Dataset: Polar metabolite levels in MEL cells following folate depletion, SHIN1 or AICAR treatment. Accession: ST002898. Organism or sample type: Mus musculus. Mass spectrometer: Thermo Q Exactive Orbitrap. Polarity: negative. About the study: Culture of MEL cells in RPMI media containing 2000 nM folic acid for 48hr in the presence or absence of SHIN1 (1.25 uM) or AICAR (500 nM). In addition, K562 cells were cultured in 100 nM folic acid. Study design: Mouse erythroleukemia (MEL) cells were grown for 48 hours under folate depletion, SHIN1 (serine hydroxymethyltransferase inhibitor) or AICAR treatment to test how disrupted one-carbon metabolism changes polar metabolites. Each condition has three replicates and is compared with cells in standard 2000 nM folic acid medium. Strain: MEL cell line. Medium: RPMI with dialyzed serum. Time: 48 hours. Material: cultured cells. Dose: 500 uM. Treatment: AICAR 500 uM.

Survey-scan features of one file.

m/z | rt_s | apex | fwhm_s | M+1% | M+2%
183.112 | 836 | 1.9e6 | 19 | - | -
172.958 | 836 | 1.9e6 | 221 | - | -
94.980 | 844 | 4.6e6 | 9 | - | -
94.980 | 873 | 4.3e6 | 22 | - | -
299.004 | 881 | 2.4e6 | 21 | 12 | 2
194.906 | 881 | 1.8e6 | 87 | - | -
94.980 | 887 | 4.1e6 | 40 | - | -
94.980 | 926 | 4.1e6 | 15 | - | -
135.030 | 942 | 1.9e6 | 133 | - | -
94.980 | 995 | 3.6e6 | 51 | - | -
94.980 | 1035 | 3.5e6 | 15 | - | -
100.985 | 1045 | 2.4e6 | 9 | - | -
144.975 | 1065 | 3.1e6 | 11 | - | -
80.012 | 1069 | 1.5e6 | 14 | - | -
268.924 | 1070 | 1.8e7 | 24 | 2 | -
188.939 | 1072 | 4.4e7 | 27 | 2 | -
206.949 | 1072 | 1.3e7 | 30 | 2 | 2
824.727 | 1072 | 7.1e6 | 17 | 11 | 5
665.779 | 1072 | 4.5e6 | 16 | 10 | -
559.814 | 1072 | 4.0e6 | 17 | 9 | -
930.691 | 1072 | 3.6e6 | 17 | 13 | 6
579.810 | 1072 | 3.5e6 | 16 | 9 | -
738.758 | 1072 | 2.7e6 | 16 | 13 | -
401.369 | 1072 | 1.9e6 | 20 | 7 | -
526.827 | 1072 | 1.6e6 | 16 | 7 | -
844.725 | 1072 | 1.2e6 | 16 | 16 | -
228.931 | 1073 | 6.8e7 | 27 | 3 | 1
400.867 | 1073 | 5.7e7 | 20 | 5 | 2
334.896 | 1073 | 5.0e7 | 23 | 4 | 2
294.903 | 1073 | 3.6e7 | 23 | 3 | -
122.967 | 1073 | 3.2e7 | 30 | 1 | 1
367.881 | 1073 | 2.2e7 | 18 | 6 | -
440.860 | 1073 | 2.1e7 | 20 | 5 | 3
347.885 | 1073 | 2.0e7 | 20 | 5 | -
612.797 | 1073 | 1.5e7 | 17 | 8 | 3
506.831 | 1073 | 1.2e7 | 20 | 6 | 3
140.978 | 1073 | 1.1e7 | 31 | 1 | 1
546.823 | 1073 | 6.9e6 | 20 | 7 | 3
312.914 | 1073 | 6.6e6 | 23 | 5 | 3
718.762 | 1073 | 5.2e6 | 16 | 9 | 1
